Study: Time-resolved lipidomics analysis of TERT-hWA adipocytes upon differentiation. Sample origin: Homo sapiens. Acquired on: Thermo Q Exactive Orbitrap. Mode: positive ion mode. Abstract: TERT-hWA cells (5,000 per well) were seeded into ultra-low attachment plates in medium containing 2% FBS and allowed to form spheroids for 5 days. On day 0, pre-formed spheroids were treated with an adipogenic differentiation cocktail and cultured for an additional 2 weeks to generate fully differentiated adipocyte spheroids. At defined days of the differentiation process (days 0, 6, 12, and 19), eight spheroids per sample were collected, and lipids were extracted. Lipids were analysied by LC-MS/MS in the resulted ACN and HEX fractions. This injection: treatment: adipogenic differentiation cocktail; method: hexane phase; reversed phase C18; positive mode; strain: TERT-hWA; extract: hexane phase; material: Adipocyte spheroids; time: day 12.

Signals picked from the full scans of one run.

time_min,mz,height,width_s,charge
13.00,422.290,5.0e4,43,-
13.05,666.568,2.1e5,27,1
13.05,786.253,6.7e4,11,-
13.05,356.389,6.1e4,54,-
13.05,329.230,5.9e4,170,-
13.05,709.825,5.8e4,181,-
13.05,391.107,4.9e4,32,-
13.05,476.906,4.9e4,75,-
13.05,272.222,4.6e4,167,-
13.05,456.230,4.5e4,146,-
13.05,332.840,4.3e4,14,-
13.10,252.181,5.7e4,256,-
13.10,478.179,4.7e4,40,-
13.10,782.651,4.7e4,14,-
13.10,530.515,4.5e4,11,-
13.10,316.212,3.9e4,30,-
13.14,599.465,1.3e5,11,-
13.14,600.469,1.2e5,427,-
13.14,671.522,1.2e5,19,1
13.14,594.510,1.2e5,11,-
13.14,469.330,8.7e4,366,-
13.14,340.930,5.8e4,407,-
13.14,694.599,4.4e4,11,-
13.19,734.479,3.2e5,14,1
13.19,762.510,2.4e5,14,1
13.19,717.450,9.2e4,11,-
13.19,774.574,7.8e4,14,-
13.19,468.815,6.5e4,376,-
13.19,779.529,5.4e4,11,-
13.19,698.594,4.7e4,16,-
13.19,974.812,4.0e4,30,-
13.19,352.103,3.7e4,19,-
13.23,640.552,3.3e5,19,1
13.23,716.468,2.3e5,16,1
13.23,645.507,2.2e5,19,1
13.23,659.500,1.7e5,14,1
13.23,738.547,1.2e5,11,-
13.23,766.580,1.0e5,22,-
13.23,668.583,8.9e4,22,-
13.23,661.481,7.9e4,14,-
13.28,666.604,7.1e4,11,-
13.28,752.640,6.6e4,102,-
13.28,606.787,4.9e4,181,-
13.28,359.859,4.3e4,43,-
13.28,703.547,4.2e4,11,-
13.28,301.162,4.1e4,19,-
13.28,368.872,3.8e4,19,-
13.32,603.523,3.5e5,16,1
13.32,652.672,1.9e5,19,1
13.32,596.610,1.1e5,19,-
13.32,733.538,8.8e4,11,-
13.32,624.642,7.6e4,16,-
13.32,639.660,6.8e4,19,-
13.32,575.501,6.3e4,11,-
13.32,349.060,4.9e4,51,-
13.32,563.822,4.5e4,170,-
13.41,640.587,2.2e5,16,1
13.41,818.189,1.5e5,19,1
13.41,577.519,8.6e4,13,-
13.41,339.289,7.6e4,21,-
13.41,384.208,5.5e4,194,-
13.41,350.987,5.1e4,183,-
13.41,256.851,4.3e4,46,-
13.41,672.777,4.2e4,46,-
13.41,313.235,4.1e4,35,-
13.45,529.462,3.4e5,16,1
13.45,829.631,1.1e5,13,-
13.45,787.642,9.6e4,21,-
13.45,782.687,8.7e4,19,-
13.45,271.033,4.7e4,38,-
13.45,313.162,4.1e4,48,-
13.45,280.212,4.0e4,46,-
13.50,377.326,3.8e4,16,-
13.54,607.471,2.1e5,13,-
13.54,757.595,5.0e4,32,-
13.54,384.347,4.2e4,24,-
13.54,286.202,4.2e4,21,-
13.59,409.331,7.1e4,19,-
13.59,764.677,6.0e4,21,-
13.59,322.223,5.0e4,48,-
13.59,778.656,4.0e4,11,-
13.63,811.642,2.0e5,54,1
13.63,726.287,1.3e5,13,-
13.63,744.528,1.1e5,11,-
13.63,749.482,9.7e4,11,-
13.63,442.302,5.3e4,51,-
13.63,408.918,5.2e4,248,-
13.63,262.165,5.1e4,54,-
13.63,335.175,4.4e4,46,-
13.68,269.136,5.2e4,48,-
13.68,450.358,5.2e4,38,-
13.68,394.301,5.0e4,48,-
13.68,456.230,4.4e4,27,-
13.72,271.115,5.1e4,48,-
13.72,863.674,4.5e4,19,-
13.77,711.553,3.5e5,19,1
13.77,744.584,6.6e4,13,-
13.77,813.601,5.3e4,11,-
13.77,281.165,4.2e4,29,-
13.81,797.628,2.0e5,27,1
13.81,730.599,1.8e5,13,1
13.81,704.582,1.6e5,13,1
13.81,735.554,1.3e5,16,-
13.81,738.625,1.2e5,16,-
13.85,734.629,1.3e5,24,1
13.90,786.573,3.5e5,16,1
13.90,794.687,2.7e5,24,1
13.90,791.530,2.1e5,16,1
13.90,538.381,2.1e5,13,1
13.90,814.605,1.1e5,11,-
13.90,560.423,7.3e4,175,-
13.90,855.646,5.9e4,19,-
13.94,549.488,3.6e5,13,-
13.94,792.672,2.2e5,29,1
13.94,1049.800,2.1e5,19,1
13.94,717.483,2.0e5,13,-
13.94,793.615,1.5e5,13,-
13.94,637.542,1.1e5,13,-
13.94,863.487,1.1e5,11,-
13.94,826.710,9.6e4,16,-
13.94,446.888,7.8e4,497,-
13.94,290.284,6.0e4,363,-
13.94,783.691,5.9e4,16,-
13.94,736.543,5.8e4,51,-
13.94,295.227,5.6e4,48,-
13.94,402.358,4.6e4,75,-
13.99,351.330,5.6e4,371,-
13.99,332.331,5.3e4,137,-
13.99,263.082,4.6e4,30,-
14.03,650.487,2.1e5,11,-
14.03,832.703,2.1e5,46,1
14.03,837.659,2.0e5,48,1
14.03,831.669,1.3e5,19,-
14.03,393.288,6.8e4,38,-
14.03,467.374,6.4e4,14,-
14.03,346.010,5.5e4,275,-
14.03,465.377,5.4e4,312,-
14.08,806.687,2.2e5,54,1
14.08,798.573,2.1e5,16,1
14.08,803.529,1.3e5,24,-
14.08,761.570,1.3e5,16,-
14.08,355.283,8.7e4,22,-
14.08,896.797,6.9e4,307,-
14.08,305.253,5.2e4,121,-
14.12,805.653,6.9e4,14,-
14.12,974.811,6.1e4,46,-
14.12,497.425,5.4e4,67,-
14.12,285.298,4.6e4,80,-
14.17,694.598,3.4e5,19,1
14.17,647.517,2.3e5,14,1
14.17,464.374,1.8e5,438,-
14.17,699.553,1.8e5,22,1
14.17,490.870,1.4e5,735,-
14.17,722.631,9.3e4,22,-
14.17,422.327,7.7e4,322,-
14.17,878.742,5.5e4,99,-
14.21,732.614,2.6e5,24,1
14.21,701.410,2.0e5,22,1
14.21,737.571,1.2e5,22,1
14.21,780.670,9.6e4,70,1
14.21,715.528,6.7e4,11,-
14.21,256.851,6.0e4,46,-
14.21,274.201,5.4e4,129,-
14.21,271.152,5.0e4,129,-
14.21,251.164,4.7e4,107,-
14.26,801.523,3.5e5,13,1
14.26,746.542,2.9e5,13,1
14.26,751.498,2.0e5,13,-
14.26,480.841,1.2e5,764,-
14.26,785.627,9.2e4,24,-
14.26,427.847,5.4e4,126,-
14.26,356.389,5.3e4,54,-
14.26,313.162,5.0e4,64,-
14.30,317.115,1.4e5,59,-
14.30,544.474,1.2e5,11,-
14.30,334.332,6.4e4,132,-
14.30,400.828,6.3e4,236,-
14.30,538.800,5.6e4,248,-
14.30,828.622,5.0e4,11,-
14.30,290.867,4.9e4,46,-
14.35,727.530,6.5e4,13,-
14.35,436.871,4.7e4,16,-
14.39,529.463,7.1e4,11,-
14.39,271.115,5.4e4,94,-
14.39,271.033,5.1e4,43,-
14.44,873.544,3.2e5,13,1
14.44,896.620,1.8e5,13,1
14.44,823.533,1.7e5,13,-
14.44,830.637,1.1e5,16,-
14.44,851.561,1.1e5,13,-
14.44,720.615,8.5e4,16,-
14.44,470.813,5.3e4,161,-
14.48,553.460,2.4e5,56,1
14.48,689.512,1.8e5,21,1
14.48,412.854,1.4e5,797,-
14.48,300.217,4.8e4,14,-
14.53,670.590,9.1e4,24,-
14.53,642.568,8.5e4,51,-
14.53,269.136,5.6e4,35,-
14.53,271.227,4.4e4,29,-
14.53,293.173,4.1e4,32,-
14.57,761.551,2.1e5,11,1
14.57,792.593,9.1e4,11,-
14.57,267.158,5.5e4,245,-
14.57,394.302,4.6e4,27,-
14.62,547.473,1.5e5,13,-
14.62,819.709,1.1e5,13,1
14.62,495.835,4.8e4,51,-
14.62,825.660,4.7e4,11,-
14.62,270.978,4.4e4,35,-
14.62,366.264,4.1e4,21,-
14.62,702.254,4.1e4,13,-
14.66,332.916,4.4e4,27,-
14.66,358.854,4.1e4,21,-
14.71,799.644,9.9e4,21,1
14.71,863.676,8.7e4,81,1
14.71,858.719,7.6e4,81,-
14.71,350.987,5.7e4,64,-
14.71,795.691,5.7e4,11,-
14.71,442.303,5.5e4,16,-
14.71,822.719,5.3e4,16,-
14.71,521.458,4.7e4,16,-
14.75,831.648,1.8e5,21,1
14.75,331.223,5.6e4,116,-
14.75,450.358,5.0e4,38,-
14.75,310.913,4.9e4,64,-
14.79,737.649,3.8e5,40,-
14.79,855.647,2.1e5,32,1
14.79,640.588,6.5e4,13,-
14.79,288.181,4.4e4,16,-
14.84,787.642,1.2e5,16,-
14.84,758.630,8.7e4,11,-
14.84,782.687,8.7e4,24,-
14.84,645.544,8.5e4,11,-
14.84,415.273,6.6e4,121,-
14.84,737.574,6.3e4,16,-
14.84,311.256,5.6e4,54,-
14.84,497.425,4.4e4,32,-
14.84,322.223,4.2e4,16,-
14.88,694.719,1.0e5,19,-
14.88,889.691,7.4e4,51,-
14.88,299.147,5.6e4,121,-
14.88,719.855,4.4e4,46,-
14.88,260.194,4.0e4,37,-
14.93,881.662,9.1e4,59,-
14.93,829.630,6.3e4,72,-
14.97,619.528,1.2e5,13,-
14.97,614.573,8.8e4,11,-
15.02,745.513,8.8e4,22,-
15.02,429.319,4.9e4,30,-
15.06,738.659,3.4e5,24,1
15.06,752.676,2.9e5,24,1
15.06,409.331,2.7e5,24,1
15.06,549.488,1.8e5,14,-
15.06,755.540,1.8e5,19,-
15.06,804.530,1.8e5,11,-
15.06,1077.832,1.6e5,27,1
15.06,411.347,1.3e5,14,-
15.06,849.545,1.2e5,11,-
15.06,367.227,1.0e5,11,-
15.06,821.647,9.8e4,22,-
15.06,393.288,7.3e4,43,-
15.06,388.255,5.6e4,159,-
15.06,313.235,4.9e4,54,-
15.06,974.813,4.9e4,35,-
15.06,762.820,4.8e4,56,-
15.06,736.545,4.5e4,32,-
15.11,850.750,1.1e5,110,-
15.11,809.486,9.0e4,11,-
15.11,884.734,6.2e4,27,-
15.11,547.473,5.7e4,22,-
15.11,272.259,5.4e4,88,-
15.11,276.217,4.8e4,19,-
15.11,346.010,4.8e4,27,-
15.11,349.060,4.7e4,56,-
15.11,285.298,4.5e4,19,-
15.11,322.223,4.5e4,24,-
15.11,906.825,4.3e4,19,-
15.15,572.505,1.4e5,11,-
15.15,822.720,5.2e4,30,-
15.15,252.217,4.8e4,30,-
15.20,499.905,5.7e4,32,-
15.20,538.800,5.1e4,24,-
15.24,765.604,3.1e5,19,1
15.24,781.576,1.0e5,16,-
15.24,788.676,9.8e4,22,-
15.24,892.709,7.7e4,78,-
15.24,887.754,6.5e4,46,-
15.29,286.907,8.2e4,745,-
15.29,497.425,5.6e4,35,-
15.33,727.585,3.5e5,16,1
15.33,750.661,1.1e5,16,-
15.33,812.729,8.9e4,27,-
15.33,425.215,8.1e4,433,-
15.33,378.901,8.0e4,511,-
15.33,853.691,6.7e4,24,-
15.38,891.707,1.3e5,89,-
15.38,855.705,1.2e5,48,1
15.38,743.559,1.1e5,13,-
15.38,912.767,7.4e4,54,-
15.38,851.753,6.1e4,48,-
15.38,329.230,5.2e4,78,-
15.38,301.162,4.9e4,35,-
15.42,383.316,1.1e5,24,-
15.42,376.060,5.5e4,96,-
15.42,305.253,5.4e4,24,-
15.47,821.518,2.2e5,13,-
15.47,828.621,1.7e5,11,1
15.47,686.621,1.5e5,13,-
15.47,567.322,7.1e4,368,-
15.47,876.770,6.3e4,35,-
15.47,251.128,5.4e4,89,-
15.47,251.164,4.7e4,48,-
15.51,786.662,7.7e4,51,-
15.51,431.918,7.5e4,465,-
15.51,852.765,6.8e4,11,-
15.51,402.825,5.8e4,172,-
15.56,536.803,5.5e4,110,-
15.56,701.409,5.2e4,40,-
15.56,604.791,5.0e4,21,-
15.60,774.575,2.9e5,13,1
15.60,724.646,2.8e5,35,1
15.60,717.544,2.5e5,19,1
15.60,779.530,2.3e5,13,1
15.60,755.561,2.2e5,16,1
15.60,753.601,8.2e4,21,-
15.60,256.851,6.6e4,59,-
15.60,311.256,5.9e4,51,-
15.60,269.175,4.7e4,32,-
15.60,514.876,4.6e4,24,-
15.65,798.626,3.4e5,13,1
15.65,803.579,2.1e5,13,-
15.65,748.646,1.5e5,24,1
15.65,826.657,1.2e5,11,-
15.65,917.720,8.9e4,72,1
15.65,571.437,4.9e4,13,-
15.69,670.598,1.5e5,40,1
15.69,830.637,1.2e5,19,-
15.69,352.248,4.5e4,38,-
15.69,335.175,4.5e4,16,-
15.74,733.614,2.5e5,13,-
15.74,847.740,1.2e5,27,1
15.74,675.555,8.8e4,21,-
15.74,301.901,6.7e4,692,-
15.74,276.879,6.4e4,172,-
15.74,349.060,4.9e4,27,-
15.78,743.559,8.0e4,11,-
15.78,350.987,6.1e4,96,-
15.78,269.136,5.6e4,43,-
15.78,513.420,4.7e4,27,-
15.82,778.578,2.5e5,13,1
15.82,799.507,1.6e5,13,-
15.82,783.534,1.4e5,11,1
15.82,829.729,1.0e5,24,1
15.82,974.813,4.9e4,37,-
15.87,549.488,2.6e5,16,1
15.87,547.473,1.2e5,19,-
15.87,332.206,5.5e4,339,-
15.87,505.365,4.5e4,24,-
15.91,810.719,2.6e5,29,1
15.91,821.722,1.8e5,16,1
15.91,260.194,4.9e4,11,-
15.96,817.689,3.7e5,13,1
15.96,812.734,3.7e5,13,1
15.96,816.676,1.2e5,27,-
15.96,909.693,6.0e4,35,-
15.96,791.619,5.7e4,35,-
16.00,262.165,5.6e4,169,-
16.00,388.254,5.3e4,27,-
16.00,284.994,4.8e4,83,-
16.05,755.617,7.7e4,11,-
16.09,883.679,2.9e5,67,1
16.09,857.663,2.3e5,37,-
16.09,838.693,1.6e5,13,-
16.09,840.695,1.3e5,13,-
16.09,876.769,1.1e5,45,1
16.09,886.751,1.1e5,102,1
16.09,843.648,1.0e5,11,-
16.09,881.721,5.8e4,16,-
16.14,794.723,2.6e5,21,1
16.14,812.677,1.1e5,19,-
16.14,644.495,6.1e4,161,-
16.14,270.978,5.7e4,27,-
16.14,896.798,5.0e4,37,-
16.14,300.217,4.9e4,59,-
16.18,780.708,1.5e5,19,1
16.18,710.695,1.2e5,19,1
16.18,437.363,1.0e5,19,-
16.18,1106.867,7.5e4,11,-
16.18,710.682,6.7e4,13,-
16.18,393.288,6.7e4,48,-
16.18,253.216,5.7e4,69,-
16.23,529.462,3.6e5,19,1
16.23,809.608,1.7e5,32,1
16.23,664.588,1.6e5,16,1
16.23,669.544,1.4e5,16,-
16.23,692.620,9.8e4,11,-
16.27,817.713,8.9e4,16,-
16.27,628.500,6.5e4,105,-
16.27,851.754,6.0e4,35,-
